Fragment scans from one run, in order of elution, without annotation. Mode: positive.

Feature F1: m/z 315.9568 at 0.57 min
104.107(40); 122.925(141); 164.008(395); 179.982(1000)

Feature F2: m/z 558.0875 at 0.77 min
144.959(115); 173.961(246); 174.968(246); 185.961(549); 186.969(713); 198.969(154); 203.971(514); 215.971(269); 216.980(342); 233.982(154)
275.992(619); 277.000(675); 287.991(101); 289.000(176); 307.013(107); 320.020(98); 336.014(115); 337.022(218); 379.031(1000); 396.032(332)
397.042(310); 439.051(767)

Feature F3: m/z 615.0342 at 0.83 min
84.960(228); 98.976(403); 116.986(135); 124.991(741); 143.001(1000); 161.012(340); 168.980(153); 186.991(596); 205.002(853); 211.028(153)
223.012(240); 230.981(131); 248.991(730); 255.018(117); 267.002(229); 299.007(99); 317.018(241); 342.997(98); 361.007(130); 386.987(110)
404.997(834); 423.008(486)

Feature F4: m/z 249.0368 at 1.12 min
84.960(77); 88.998(35); 113.964(32); 115.013(41); 118.972(30); 143.008(99); 160.982(47); 161.012(33); 162.998(47); 168.988(86)
174.901(34); 177.956(45); 184.952(34); 186.997(138); 205.006(28); 206.181(30); 213.128(34); 225.916(29); 230.988(43); 231.139(32)
232.115(27); 249.038(1000)

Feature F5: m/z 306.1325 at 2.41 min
84.960(22); 87.045(148); 158.996(25); 160.075(41); 188.070(137); 189.078(36); 190.049(24); 190.087(23); 205.074(41); 215.031(39)
220.096(507); 229.048(31); 237.043(23); 247.057(229); 251.023(18); 265.038(45); 265.068(126); 275.115(48); 291.109(25); 306.133(1000)

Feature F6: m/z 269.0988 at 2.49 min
158.964(71); 163.076(77); 164.079(109); 168.076(59); 210.083(87); 237.096(156); 251.089(48); 269.100(1000)

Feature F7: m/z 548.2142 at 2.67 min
85.029(40); 86.006(35); 132.011(181); 145.050(34); 201.127(264); 214.099(36); 219.138(131); 229.122(46); 243.084(48); 350.142(1000)
512.196(68)

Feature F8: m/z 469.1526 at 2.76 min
265.110(16); 283.120(104); 315.109(63); 317.130(6); 323.786(6); 327.162(12); 387.181(36); 405.137(9); 405.192(174); 451.143(16)
469.153(1000)

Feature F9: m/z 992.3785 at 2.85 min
149.060(60); 177.054(232); 191.070(130); 195.065(109); 209.081(1000)

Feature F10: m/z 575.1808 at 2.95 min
172.050(14); 173.056(52); 217.047(179); 251.090(38); 259.058(25); 287.873(11); 289.068(17); 328.885(13); 345.095(21); 361.089(157)
413.142(373); 431.953(13); 575.174(1000)

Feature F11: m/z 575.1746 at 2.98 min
85.029(6); 172.050(5); 173.058(27); 213.127(18); 214.131(10); 217.047(123); 231.138(10); 249.148(11); 250.153(7); 251.154(13)
259.057(24); 289.069(22); 299.086(5); 319.078(9); 345.094(12); 349.112(6); 361.089(103); 392.667(6); 413.143(16); 467.135(5)
485.141(12); 575.174(1000)

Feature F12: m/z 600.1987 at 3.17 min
85.029(44); 122.027(191); 127.039(56); 185.133(64); 187.075(56); 213.127(775); 231.138(969); 249.112(1000); 249.138(49); 352.158(113)
370.079(31); 600.192(35)

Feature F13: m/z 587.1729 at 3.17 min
85.029(34); 151.039(43); 195.065(36); 201.051(32); 207.064(83); 209.082(68); 211.096(89); 212.099(95); 217.046(188); 233.077(47)
241.045(40); 255.060(119); 273.071(979); 273.099(54); 291.082(111); 313.086(55); 319.060(58); 361.090(200); 397.109(42); 412.161(32)
445.333(33); 587.172(1000)

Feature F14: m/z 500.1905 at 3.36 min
85.029(39); 87.044(95); 147.044(65); 158.060(53); 175.039(151); 181.049(191); 190.086(111); 192.066(58); 193.049(176); 205.051(30)
206.081(37); 207.065(156); 208.096(268); 276.122(165); 278.101(233); 292.119(55); 293.125(499); 294.133(1000); 302.219(34); 320.229(30)
395.653(31); 500.191(321)

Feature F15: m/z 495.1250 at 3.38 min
167.044(79); 177.055(44); 181.049(30); 193.024(86); 195.065(97); 225.049(1000); 229.122(33); 237.012(37); 247.132(89); 255.024(66)
269.039(195); 361.089(120); 409.183(47); 417.114(52); 433.179(37); 451.193(187)

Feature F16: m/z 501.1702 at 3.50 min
169.023(44); 211.034(56); 241.044(119); 243.060(35); 255.060(133); 273.071(1000)

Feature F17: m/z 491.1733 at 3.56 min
133.065(74); 145.028(39); 177.055(169); 195.065(348); 253.119(37); 254.128(43); 255.136(58); 269.115(44); 329.120(50); 417.188(1000)
473.098(46); 491.171(498)

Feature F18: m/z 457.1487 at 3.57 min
85.029(34); 133.101(55); 149.060(65); 173.133(48); 177.055(160); 191.070(71); 199.037(383); 202.060(56); 203.068(71); 213.052(71)
231.062(1000); 248.065(65); 249.073(74); 261.075(35); 411.144(43); 439.136(45); 457.152(213)

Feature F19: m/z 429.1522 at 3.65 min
159.044(40); 173.024(40); 189.055(65); 189.078(84); 190.081(107); 191.070(82); 191.088(36); 205.051(48); 207.065(43); 217.047(233)
219.065(46); 221.079(33); 231.063(33); 232.070(1000); 233.077(36); 249.074(60); 287.069(42); 291.102(33); 319.097(67); 333.077(33)
347.092(37); 397.133(59)

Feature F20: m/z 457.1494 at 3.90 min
149.059(54); 165.091(73); 177.055(103); 191.070(51); 199.036(401); 202.060(36); 203.067(71); 213.052(69); 231.026(48); 231.063(1000)
248.066(67); 407.109(42); 457.144(57)

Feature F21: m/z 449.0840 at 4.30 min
147.044(89); 148.047(62); 157.101(31); 165.055(30); 171.117(34); 175.039(183); 176.043(120); 193.050(202); 194.053(173); 207.065(566)
208.068(549); 229.047(197); 237.163(31); 243.026(1000); 276.075(38); 304.067(52); 332.063(34); 336.094(52); 364.088(109); 382.101(32)
405.095(194); 449.084(43)

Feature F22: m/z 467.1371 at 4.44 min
175.038(70); 199.037(107); 201.163(82); 203.068(130); 228.039(61); 229.047(215); 231.003(62); 231.026(1000); 231.061(182); 243.063(53)
259.057(808); 259.083(68); 261.073(490); 261.096(52); 263.090(106); 375.083(73); 391.116(91); 403.079(101); 423.143(266); 435.051(70)
435.105(796); 467.137(284)

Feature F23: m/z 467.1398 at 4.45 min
145.101(101); 175.072(106); 198.029(137); 199.036(232); 203.067(379); 229.047(418); 231.026(783); 231.062(425); 245.077(70); 257.041(100)
259.057(979); 260.065(98); 261.043(79); 261.073(659); 263.088(367); 375.085(73); 391.115(89); 403.079(158); 407.110(107); 423.141(203)
435.106(1000); 467.135(459)

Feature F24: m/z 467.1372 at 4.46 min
157.102(48); 175.073(95); 197.021(141); 198.029(83); 199.037(171); 203.068(518); 213.053(49); 229.047(641); 231.026(439); 231.063(283)
259.057(1000); 260.066(50); 261.073(666); 263.088(373); 375.085(45); 391.116(84); 403.078(99); 407.110(79); 423.141(292); 435.106(726)
449.306(49); 467.133(326)

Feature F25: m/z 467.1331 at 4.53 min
197.021(133); 198.029(1000); 201.052(92); 202.060(118); 203.068(32); 229.047(528); 230.055(99); 259.056(43); 260.066(32); 261.073(170)
359.088(53); 391.115(72); 403.079(60); 407.109(135); 435.105(254); 439.136(129); 467.138(50)

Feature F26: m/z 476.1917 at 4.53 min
147.044(71); 175.039(247); 193.049(230); 205.049(52); 207.065(1000); 435.104(216)

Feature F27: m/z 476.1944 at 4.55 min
147.044(80); 165.055(33); 175.039(315); 193.049(262); 205.050(65); 207.065(1000); 363.087(41); 435.105(119)

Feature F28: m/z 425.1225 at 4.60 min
90.977(91); 128.871(39); 183.043(44); 202.060(1000); 205.049(91); 210.084(41); 217.047(77); 218.055(56); 220.074(54); 220.935(78)
246.050(52); 253.002(42); 288.921(58); 333.075(66); 337.141(45); 347.087(60); 349.105(134); 361.070(98); 365.103(54); 381.131(404)
393.093(152); 425.121(777)

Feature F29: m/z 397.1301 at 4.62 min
131.049(43); 159.044(358); 175.039(31); 189.054(57); 191.032(139); 191.070(1000)

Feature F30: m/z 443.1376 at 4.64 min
163.039(70); 173.023(146); 191.034(186); 205.049(885); 207.065(103); 235.075(62); 263.070(155); 291.065(192); 305.045(77); 305.081(123)
319.061(139); 323.091(70); 329.044(62); 333.075(81); 337.071(101); 347.054(125); 351.087(86); 361.069(104); 365.104(151); 379.081(798)
393.097(1000); 411.108(175)

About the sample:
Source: Stachytarpheta cayennensis
Acquired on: Q Exactive
Extract: methanol-water (4:1)
Method: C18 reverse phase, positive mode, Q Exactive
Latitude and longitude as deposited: 21.64 N, 158.06 W
Material: plant
Study: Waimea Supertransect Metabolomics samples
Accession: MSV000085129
